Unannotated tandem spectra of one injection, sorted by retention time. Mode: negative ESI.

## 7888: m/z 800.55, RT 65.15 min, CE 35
730.40(54),731.38(28),740.29(999),741.26(195),781.28(20)

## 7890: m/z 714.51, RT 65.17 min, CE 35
255.13(288),256.15(41),279.18(999),280.26(176),452.13(170),459.20(36)

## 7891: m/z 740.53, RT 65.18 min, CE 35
255.28(34),277.14(42),279.22(816),280.18(126),281.19(999),282.25(166),458.38(20),476.16(119),477.27(25),478.24(109),504.16(68),670.81(44),672.51(29),693.64(23),697.54(60)

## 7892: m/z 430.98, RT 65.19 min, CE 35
168.97(793),231.00(132),281.01(993),347.84(147),362.77(97),363.99(89),372.83(55),383.96(51),385.13(70),386.03(136),386.97(60),388.03(74),411.51(46),413.04(830),413.99(337),415.03(165),415.93(135),430.89(999)

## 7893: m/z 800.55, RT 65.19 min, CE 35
730.36(47),740.32(999),741.41(139)

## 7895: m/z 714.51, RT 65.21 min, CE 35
255.19(238),256.22(37),279.20(999),280.21(150),452.30(158),453.29(23)

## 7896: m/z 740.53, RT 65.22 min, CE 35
277.20(74),279.15(762),280.21(143),281.19(999),282.31(111),283.31(25),458.18(31),476.14(132),477.10(29),478.26(112),479.14(22),504.27(41),670.79(22),672.34(22),693.27(34),694.08(24),695.28(21),697.30(73)

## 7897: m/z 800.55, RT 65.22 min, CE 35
730.41(40),740.28(999),741.29(146),752.24(20)

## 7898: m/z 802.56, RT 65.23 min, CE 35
740.33(999),741.33(470),742.36(892),743.42(126),756.39(58)

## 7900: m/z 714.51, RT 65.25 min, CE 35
255.21(259),256.32(45),279.21(999),280.26(161),452.19(161),453.28(31),459.16(29)

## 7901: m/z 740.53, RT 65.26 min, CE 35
277.18(66),279.21(717),280.33(244),281.19(999),282.22(150),476.24(149),477.10(61),478.27(102),480.27(27),504.25(67),670.48(43),672.37(20),692.78(34),697.56(51)

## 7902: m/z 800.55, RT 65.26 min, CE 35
730.40(33),731.48(31),740.26(999),741.37(160),752.39(30),781.06(23)

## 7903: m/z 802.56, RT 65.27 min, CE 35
666.59(23),740.28(999),741.32(440),742.30(930),743.36(162),755.49(33),756.35(39)

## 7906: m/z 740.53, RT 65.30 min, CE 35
255.26(24),277.20(57),279.19(750),280.24(129),281.29(999),282.31(128),283.30(21),476.24(96),478.27(74),479.71(44),602.59(27),671.98(28),673.24(29),693.03(28),693.84(29),694.85(28),697.52(38),721.29(32)

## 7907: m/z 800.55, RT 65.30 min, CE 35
730.38(36),731.47(20),740.29(999),741.28(188)

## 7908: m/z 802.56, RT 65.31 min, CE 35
740.36(999),741.33(518),742.32(994),743.37(103),756.29(51)

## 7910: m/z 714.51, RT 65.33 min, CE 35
255.22(305),256.24(39),279.18(999),280.27(183),452.18(203),453.20(34)

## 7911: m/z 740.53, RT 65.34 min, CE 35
277.27(62),279.13(845),280.38(184),281.18(999),282.20(198),476.12(158),477.06(27),478.23(106),479.06(32),504.21(63),505.08(31),654.82(25),670.75(58),671.79(37),672.76(45),692.50(27),693.65(45),697.44(93)

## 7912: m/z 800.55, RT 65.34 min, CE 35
730.35(35),731.43(24),738.39(24),740.33(999),741.36(139),753.24(26)

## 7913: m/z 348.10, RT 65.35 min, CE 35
206.96(999),208.09(41),278.89(64),281.05(29),290.82(337),304.04(999),305.05(80)

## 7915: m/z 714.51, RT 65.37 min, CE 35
255.21(285),256.26(50),279.20(999),280.31(156),452.22(196),453.25(36),458.25(25),459.10(29)

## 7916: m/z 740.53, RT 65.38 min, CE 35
277.23(74),278.19(32),279.14(647),280.14(128),281.20(999),282.25(148),458.20(25),476.29(144),477.66(30),478.41(63),479.34(26),504.34(44),602.78(22),604.46(29),670.46(50),671.25(31),695.32(21),697.59(55)

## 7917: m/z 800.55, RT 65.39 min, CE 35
730.38(34),740.32(999),741.42(130),753.31(20)

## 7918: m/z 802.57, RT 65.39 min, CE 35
740.36(999),741.38(467),742.34(938),743.39(96),755.95(22),756.56(28)

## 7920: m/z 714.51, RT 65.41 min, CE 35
255.18(259),256.30(47),279.22(999),280.30(175),452.23(157),453.31(25),459.18(24),476.20(24)

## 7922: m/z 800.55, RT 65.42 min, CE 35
730.35(43),738.33(21),740.28(999),741.30(192),753.77(23)

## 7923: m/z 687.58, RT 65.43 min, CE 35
640.00(42),641.53(999),642.59(200)

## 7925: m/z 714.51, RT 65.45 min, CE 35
255.20(251),256.18(22),279.18(999),280.23(85),452.13(176),453.25(30),459.13(24),476.21(23)

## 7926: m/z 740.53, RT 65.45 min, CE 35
277.17(71),278.67(34),279.28(710),280.26(116),281.31(999),282.34(218),476.17(150),477.15(59),478.20(94),479.13(24),480.08(45),504.05(65),670.94(25),672.34(52),692.54(43),693.69(51),697.65(78)

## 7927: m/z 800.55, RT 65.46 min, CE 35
730.34(27),738.39(20),740.29(999),741.44(175)

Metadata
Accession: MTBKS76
